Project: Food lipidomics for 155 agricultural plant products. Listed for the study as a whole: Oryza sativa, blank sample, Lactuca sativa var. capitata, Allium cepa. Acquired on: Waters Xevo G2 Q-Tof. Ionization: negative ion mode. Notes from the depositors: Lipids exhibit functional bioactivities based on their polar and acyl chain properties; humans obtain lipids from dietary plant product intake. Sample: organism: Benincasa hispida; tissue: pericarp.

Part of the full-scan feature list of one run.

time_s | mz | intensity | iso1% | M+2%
372 | 859.667 | 7.0e3 | 70 | 19
372 | 724.650 | 1.1e3 | - | -
372 | 876.659 | 1.1e3 | - | -
372 | 771.645 | 1.1e3 | - | -
373 | 754.657 | 1.6e3 | 35 | -
373 | 744.632 | 1.0e3 | - | -
373 | 877.660 | 6.7e2 | 39 | -
374 | 746.630 | 1.1e3 | - | -
374 | 197.807 | 7.6e2 | - | -
375 | 870.629 | 8.2e2 | - | -
375 | 1029.762 | 3.3e3 | 60 | 30
375 | 195.812 | 7.0e2 | - | -
376 | 852.646 | 8.2e2 | - | -
376 | 671.462 | 8.0e2 | - | -
377 | 176.842 | 9.1e2 | - | -
378 | 840.647 | 2.5e3 | 61 | -
379 | 886.677 | 8.1e2 | - | -
379 | 695.465 | 8.0e2 | 30 | -
380 | 178.842 | 1.9e3 | - | -
380 | 903.907 | 9.5e2 | - | -
380 | 176.845 | 9.1e2 | - | -
380 | 904.925 | 7.0e2 | - | -
381 | 451.453 | 2.7e4 | 35 | 6
381 | 197.808 | 1.1e3 | - | -
381 | 828.646 | 8.8e2 | - | -
382 | 669.449 | 8.1e2 | - | -
382 | 870.617 | 7.1e2 | - | -
386 | 109.039 | 1.0e3 | - | -
386 | 477.471 | 1.6e3 | - | -
386 | 180.840 | 8.1e2 | - | -
386 | 669.456 | 6.8e2 | - | -
387 | 1005.763 | 4.6e3 | 71 | -
387 | 197.810 | 1.1e3 | - | -
387 | 1068.762 | 7.5e2 | 61 | -
387 | 738.661 | 8.4e2 | - | -
387 | 755.651 | 7.4e2 | - | -
388 | 1007.775 | 7.1e2 | 35 | 29
388 | 671.466 | 8.4e2 | - | -
388 | 669.446 | 7.8e2 | - | -
389 | 176.844 | 1.2e3 | - | -
